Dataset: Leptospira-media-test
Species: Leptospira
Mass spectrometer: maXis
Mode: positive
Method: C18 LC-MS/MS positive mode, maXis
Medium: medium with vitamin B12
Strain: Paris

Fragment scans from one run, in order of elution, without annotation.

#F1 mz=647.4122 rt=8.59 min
647.4106 999, 645.4644 142, 311.2976 112, 312.3052 55

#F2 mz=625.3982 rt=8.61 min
622.0400 999, 623.0430 270, 540.0159 124, 625.3939 59, 477.9982 53,
558.0270 36, 476.0023 31

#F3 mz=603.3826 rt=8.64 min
603.3839 999, 311.3006 202, 312.3083 49, 601.4469 35

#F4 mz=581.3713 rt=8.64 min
581.3689 999, 311.3024 182, 312.3030 37, 579.3621 28, 382.3157 12

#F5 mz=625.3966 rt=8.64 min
622.0399 999, 623.0430 267, 540.0150 115, 478.0002 42, 625.3961 42,
558.0278 35

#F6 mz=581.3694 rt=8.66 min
581.3688 999, 311.3000 171, 312.3051 43, 579.3632 24

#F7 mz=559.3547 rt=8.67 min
559.3538 999, 311.3018 177, 557.4117 49, 312.3059 49, 313.3102 14,
133.0859 13, 87.0472 10

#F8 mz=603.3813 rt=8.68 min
603.3806 999, 601.4373 334, 311.3026 201, 601.3602 41

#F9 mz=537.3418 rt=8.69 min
537.3420 999, 311.3012 267, 312.3078 95, 535.3329 25, 282.2889 20,
81.0719 16, 313.3017 15, 534.8428 12

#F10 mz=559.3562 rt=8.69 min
559.3544 999, 311.3000 190, 557.4116 94, 312.3026 37, 133.0897 13,
261.1368 12

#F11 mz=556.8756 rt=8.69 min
311.3018 999, 312.3045 177, 89.0615 100

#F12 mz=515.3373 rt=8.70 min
311.3002 999, 513.3843 815, 312.3040 262, 89.0615 103, 513.3157 93

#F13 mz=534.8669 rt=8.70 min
311.3011 999, 312.3002 219

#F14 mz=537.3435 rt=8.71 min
537.3421 999, 311.3012 325, 312.3018 62, 535.3463 40, 282.2858 25,
177.1136 21, 133.0893 19, 497.2856 18

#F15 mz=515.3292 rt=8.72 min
515.3299 999, 311.3019 382, 513.3847 159, 312.3033 80, 217.1128 21

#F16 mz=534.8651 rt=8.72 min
311.3008 999, 312.3019 194, 282.2840 90

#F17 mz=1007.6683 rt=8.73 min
1007.6658 999, 311.3026 45, 312.3062 24

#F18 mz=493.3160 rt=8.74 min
493.3180 999, 311.3019 827, 312.3045 412

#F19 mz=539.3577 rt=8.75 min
539.3585 999, 537.3403 456, 311.3006 226, 537.8439 223, 312.3062 52,
537.2598 34, 133.0898 27, 282.2898 25

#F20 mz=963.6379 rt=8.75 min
963.6395 999, 311.2988 63, 312.3046 17

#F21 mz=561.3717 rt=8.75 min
561.3706 999, 559.3546 239, 311.2989 152, 559.8580 102, 312.3009 49,
559.4290 46

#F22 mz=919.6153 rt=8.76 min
919.6125 999, 312.3024 29, 311.3005 25, 916.5739 7, 916.6742 6,
313.3089 5

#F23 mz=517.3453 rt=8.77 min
517.3452 999, 311.3006 314, 515.3325 161, 515.8312 108, 312.3035 42,
133.0893 34

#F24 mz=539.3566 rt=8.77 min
539.3563 999, 311.3026 252, 537.3417 181, 312.3044 78, 537.8430 76,
282.2888 48, 536.3391 40

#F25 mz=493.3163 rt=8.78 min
311.3008 999, 493.3169 502, 312.2975 218, 270.3198 111

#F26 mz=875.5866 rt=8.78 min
875.5856 999, 311.2972 19, 312.3061 14, 311.2664 8

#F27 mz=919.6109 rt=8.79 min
919.6115 999, 311.2992 90, 312.3041 35, 309.2819 11, 177.1146 9,
283.2673 9

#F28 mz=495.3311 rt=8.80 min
495.3318 999, 311.3026 407, 312.3019 91

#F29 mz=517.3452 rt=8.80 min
517.3408 999, 311.3009 199, 515.3283 156, 312.3060 75

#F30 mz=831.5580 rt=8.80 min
831.5581 999, 311.2973 22, 312.3007 15, 829.0360 10, 309.2885 6,
829.5129 6, 828.5215 6, 828.4818 5

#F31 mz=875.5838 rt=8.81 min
875.5845 999, 311.3001 150, 133.0876 41, 312.2999 32, 309.2879 15,
177.1154 14, 873.5531 11, 313.2924 9

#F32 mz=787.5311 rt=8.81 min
787.5311 999, 312.3073 9

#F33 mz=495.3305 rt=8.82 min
495.3299 999, 311.3032 223, 270.3230 99

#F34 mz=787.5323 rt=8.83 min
787.5306 999, 312.3075 12, 311.3004 11

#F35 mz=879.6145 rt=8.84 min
879.6158 999, 311.3008 30, 876.5887 25, 312.3052 21, 875.5828 20,
877.5903 10

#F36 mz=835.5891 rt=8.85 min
835.5890 999, 832.5640 51, 833.5607 28, 311.3003 19, 312.3013 18,
831.5556 16, 832.6381 6

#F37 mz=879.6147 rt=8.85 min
879.6172 999, 876.5901 36, 311.3008 28, 875.5864 24, 877.5935 13,
312.3029 13, 313.3077 6

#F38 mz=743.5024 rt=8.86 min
743.5046 999, 603.5459 407, 604.5492 142, 164.0118 40, 605.5593 39,
265.2621 37, 308.3011 31, 603.4361 28, 740.5250 26, 311.3010 20

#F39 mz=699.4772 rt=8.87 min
699.4773 999, 184.0767 98, 384.3320 35, 401.3552 23

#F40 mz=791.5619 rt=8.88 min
791.5630 999, 788.5305 29, 789.5436 20, 312.3043 18, 311.2979 16,
787.5370 10

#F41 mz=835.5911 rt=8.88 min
835.5883 999, 311.2993 28, 832.5629 22, 833.5611 12, 312.3093 12,
831.5499 11, 309.2799 8, 313.3046 6

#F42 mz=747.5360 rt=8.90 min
747.5342 999, 603.5447 99, 604.5471 45, 605.5556 17, 311.3022 12,
312.2994 11, 745.5140 11, 339.2967 11, 744.5087 11, 265.2549 8

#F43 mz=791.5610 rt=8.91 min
791.5607 999, 788.5312 35, 789.5345 14, 787.5240 12, 311.3005 11,
312.2997 11

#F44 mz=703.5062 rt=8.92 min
703.5092 999, 184.0771 91, 700.4830 19, 701.4355 19, 701.4916 17,
701.9400 14, 312.3010 14, 185.0808 12, 311.2979 9, 384.3372 9

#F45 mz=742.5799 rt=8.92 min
311.3001 999, 603.5443 651, 312.3027 232, 604.5493 195, 265.2558 104,
95.0877 71, 605.5520 66, 742.5757 62, 577.5259 61, 109.1025 54

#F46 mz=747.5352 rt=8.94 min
747.5345 999, 603.5440 158, 604.5478 87, 744.5071 42, 605.5514 26,
745.5068 20, 265.2578 19, 308.3013 15, 311.2986 14, 313.3058 14

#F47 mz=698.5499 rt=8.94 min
311.3010 999, 312.3033 246, 184.0766 125, 133.0897 65, 177.1167 35,
698.5443 33

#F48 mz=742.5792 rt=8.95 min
603.5438 999, 311.3013 807, 604.5475 412, 312.3036 186, 605.5518 132,
164.0114 127, 265.2535 108, 740.5327 82, 308.3001 74, 697.4997 68

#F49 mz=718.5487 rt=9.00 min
577.5267 999, 578.5303 474, 575.5120 329, 579.5362 111, 576.5133 94,
239.2406 77, 313.2764 64, 265.2583 61, 282.2805 42, 308.2994 41

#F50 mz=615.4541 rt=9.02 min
615.4518 999, 356.0740 68, 613.3867 66, 355.0771 51, 613.8986 51,
613.4301 48, 373.1036 47, 357.0716 46, 285.0189 40

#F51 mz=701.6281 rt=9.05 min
384.3318 999, 401.3592 495, 665.6078 411, 385.3344 342, 666.6114 147,
402.3632 135, 184.0775 112, 699.4861 105, 699.9890 102, 355.3079 88

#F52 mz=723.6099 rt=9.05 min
723.6112 999, 579.5339 53, 578.5298 19, 311.2934 10, 580.5477 9

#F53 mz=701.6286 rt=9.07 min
384.3326 999, 401.3590 436, 665.6077 315, 385.3347 255, 666.6107 144,
402.3612 133, 184.0764 99, 355.3048 93, 699.4849 54, 699.9863 38

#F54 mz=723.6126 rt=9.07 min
723.6116 999, 579.5419 70, 578.5298 18, 580.5417 11

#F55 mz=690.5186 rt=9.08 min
549.4961 999, 550.4999 389, 551.5065 352, 552.5148 104, 239.2405 97,
282.2860 60, 219.2159 54

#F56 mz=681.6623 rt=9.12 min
381.3905 999, 645.6387 742, 646.6451 370, 382.3944 268, 364.3621 171,
663.6495 83, 647.6414 76, 100.1137 67, 383.3975 51, 365.3652 43

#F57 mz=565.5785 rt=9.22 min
282.2851 999, 310.3156 900, 327.3431 350, 311.3186 283, 299.3120 236,
281.3000 215, 283.2857 176, 309.3302 109, 565.5787 66, 300.3105 57

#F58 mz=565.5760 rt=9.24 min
310.3152 999, 282.2838 839, 327.3411 308, 299.3122 269, 311.3170 162,
283.2906 161, 281.2991 139, 309.3312 136, 300.3123 84, 328.3403 70

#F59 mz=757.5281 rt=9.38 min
757.5269 999, 755.4692 121

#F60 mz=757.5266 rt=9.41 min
757.5281 999, 755.4711 138, 186.1280 38

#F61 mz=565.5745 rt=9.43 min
282.2834 999, 310.3151 895, 299.3085 261, 327.3409 228, 311.3162 201,
283.2852 191, 281.2983 186, 309.3295 173, 565.5771 166, 300.3139 86

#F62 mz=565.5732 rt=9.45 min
282.2825 999, 310.3152 872, 299.3096 255, 327.3412 254, 311.3168 218,
281.2997 170, 309.3298 162, 283.2882 160, 565.5742 106, 300.3137 46

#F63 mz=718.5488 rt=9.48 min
577.5255 999, 578.5294 579, 575.5099 261, 579.5422 182, 576.5103 97,
308.3025 67, 265.2567 63, 339.2928 62, 239.2423 54, 282.2832 51

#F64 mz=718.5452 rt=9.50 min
577.5251 999, 578.5280 487, 575.5107 260, 579.5389 134, 576.5103 84,
339.2939 73, 239.2398 67, 95.0884 46, 123.1156 43, 580.5430 41

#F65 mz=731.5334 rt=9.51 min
731.5380 999, 591.5422 278, 592.5479 189, 184.0758 138, 311.2983 65,
593.5532 61, 728.4627 54

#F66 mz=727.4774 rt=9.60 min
727.4811 999, 591.5364 74, 87.0466 57, 589.5334 54, 707.4566 39,
475.2870 35, 725.4878 33

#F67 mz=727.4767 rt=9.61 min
727.4822 999, 704.4778 115, 591.5357 81, 589.5180 50, 724.6141 45,
704.9865 41, 200.1272 40, 184.0748 38, 311.3032 36

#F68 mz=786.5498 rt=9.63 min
786.5466 999, 311.2900 64, 447.3000 55, 117.0930 48, 312.3042 43

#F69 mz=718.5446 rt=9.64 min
577.5255 999, 578.5271 483, 575.5078 263, 579.5341 226, 576.5122 120,
282.2804 80, 87.0455 73, 265.2597 68, 580.5443 64, 577.4631 57

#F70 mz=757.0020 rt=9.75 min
757.0020 999, 755.4641 239, 733.4958 86, 311.2969 58, 733.9889 45,
755.3840 37, 417.2524 36

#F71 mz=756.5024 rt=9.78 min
756.5007 999, 475.2954 37, 733.4992 37, 311.2975 34, 754.5348 31,
617.5286 29

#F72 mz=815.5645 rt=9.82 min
815.5660 999, 311.2974 83, 312.2986 43

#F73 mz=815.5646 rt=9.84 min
815.5681 999, 311.2980 178, 505.3364 70, 133.0874 51, 813.5880 51

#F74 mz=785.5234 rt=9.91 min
785.5200 999, 311.2980 58, 762.5166 47, 707.4595 43, 475.2943 40,
87.0438 38, 283.2660 36, 359.2156 34, 417.2491 33, 591.3766 30

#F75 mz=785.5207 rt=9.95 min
785.5184 999, 762.5137 76, 311.2987 60, 417.2534 49, 707.4678 37,
763.0006 32, 533.3486 28, 783.0321 23, 283.2610 21

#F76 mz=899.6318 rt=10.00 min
311.2967 999, 312.3036 191, 133.0878 99, 177.1176 63, 283.2639 45,
227.2045 35, 89.0608 33, 134.0924 33

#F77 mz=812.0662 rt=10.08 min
311.2988 999, 312.3001 283, 475.2910 203, 591.3838 152, 133.0893 129,
649.4213 128, 707.4554 108, 283.2639 105, 417.2548 104, 284.2711 94

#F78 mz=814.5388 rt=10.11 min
814.5399 999, 311.2979 260, 811.5569 46, 812.0620 46, 312.3003 44,
417.2465 41, 812.5526 40, 591.3753 38, 792.0491 35, 791.5316 34

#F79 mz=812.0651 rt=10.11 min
311.2988 999, 312.3022 278, 533.3336 190, 812.0591 183, 283.2704 121,
792.0404 112, 591.3784 111, 765.4973 111, 791.5365 111, 115.0811 97

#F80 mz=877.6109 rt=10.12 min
311.2980 999, 312.3001 213, 133.0871 133, 874.1124 53, 177.1138 51,
267.2723 43, 874.6066 31, 283.2642 31, 309.2784 31

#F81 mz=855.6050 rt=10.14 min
311.2963 999, 312.2988 178, 133.0869 108, 89.0619 55, 853.5599 40,
331.1836 35, 313.3029 32

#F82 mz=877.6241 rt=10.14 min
311.2980 999, 312.2983 250, 874.1064 79, 133.0838 78, 874.6136 69,
177.1162 53, 875.1132 51, 873.6021 45, 313.3043 43, 89.0518 32

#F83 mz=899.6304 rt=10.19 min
311.2968 999, 312.3003 286, 133.0870 93, 89.0603 70, 313.3026 56,
177.1133 49, 175.0985 31, 814.5432 31

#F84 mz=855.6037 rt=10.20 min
311.2971 999, 312.3019 231, 133.0856 77, 177.1125 53, 117.0919 51,
309.2798 38, 137.1010 37, 175.1356 35, 283.2637 35

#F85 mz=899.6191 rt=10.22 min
311.2974 999, 312.2993 298, 899.6066 257, 133.0863 111, 89.0613 47,
283.2680 42, 177.1126 33, 313.3061 33, 309.2816 31

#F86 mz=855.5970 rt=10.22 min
311.2973 999, 312.3012 227, 133.0867 92, 117.0906 57, 175.1358 50,
283.2668 44, 108.0880 36, 177.1110 34, 313.3051 32, 115.0734 32

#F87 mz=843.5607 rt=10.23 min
843.5610 999, 311.2982 523, 312.3015 94, 841.5488 65, 417.2505 55,
533.3383 54, 133.0883 51, 821.0547 51, 87.0443 48, 649.4113 48

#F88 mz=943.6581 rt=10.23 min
311.2962 999, 312.3007 289, 133.0886 121, 856.0825 85, 177.1155 76,
283.2643 71, 309.2818 56, 855.5860 42, 89.0606 37, 255.2383 35

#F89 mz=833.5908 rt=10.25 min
311.2976 999, 312.2995 322, 87.0453 112, 707.4681 108, 533.3334 97,
417.2464 95, 418.2596 71, 475.2951 71, 157.1216 69, 133.0874 66

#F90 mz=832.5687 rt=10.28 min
311.2978 999, 312.3023 172, 533.3279 95, 177.1121 87, 133.0863 86,
475.2914 77, 417.2484 71, 117.0923 69, 313.3073 59, 765.5017 57

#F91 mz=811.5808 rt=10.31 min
311.2974 999, 312.3027 317, 283.2660 92, 255.2336 92, 133.0877 72,
227.1998 54, 463.2565 46, 177.1151 46, 309.2862 43, 313.3215 41

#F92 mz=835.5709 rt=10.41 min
311.2976 999, 283.2667 641, 255.2352 613, 833.5689 328, 312.3028 299,
227.2039 200, 133.0880 187, 834.0703 184, 256.2386 138, 177.1126 89

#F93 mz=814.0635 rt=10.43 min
311.2972 999, 283.2677 799, 255.2340 668, 227.2040 410, 811.5573 224,
312.3020 196, 133.0883 165, 284.2708 140, 812.0533 125, 256.2361 103

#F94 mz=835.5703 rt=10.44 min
311.2981 999, 255.2343 598, 283.2658 598, 312.3003 253, 133.0875 247,
833.5645 219, 227.2049 216, 834.0703 155, 284.2677 130, 256.2346 90

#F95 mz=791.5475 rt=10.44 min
311.2979 999, 255.2346 867, 283.2666 789, 227.2022 276, 133.0859 181,
312.3021 172, 790.0287 166, 789.5387 162, 256.2358 147, 177.1136 135

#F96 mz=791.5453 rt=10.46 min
311.2987 999, 283.2664 893, 255.2336 857, 227.2023 294, 133.0870 248,
312.3040 188, 256.2381 178, 284.2687 165, 89.0590 123, 789.5367 120

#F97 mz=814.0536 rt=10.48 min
311.2980 999, 255.2352 643, 283.2654 601, 227.2023 278, 133.0867 267,
811.5422 266, 312.2993 219, 812.0570 157, 284.2688 136, 256.2382 131

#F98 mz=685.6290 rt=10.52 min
386.3445 999, 384.3313 606, 387.3454 240, 401.3560 235, 385.3337 228,
403.3677 207, 667.6204 200, 105.0703 122, 668.6237 118, 402.3545 81

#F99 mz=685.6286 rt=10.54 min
386.3452 999, 384.3289 737, 387.3481 298, 403.3719 269, 401.3544 240,
385.3308 208, 667.6169 185, 668.6166 116, 105.0711 74, 402.3540 66

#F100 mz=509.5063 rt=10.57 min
282.2829 999, 254.2503 705, 283.2838 206, 271.2755 142, 281.2974 142,
255.2491 119, 299.3074 109, 310.3127 105, 272.2820 81, 424.8037 52
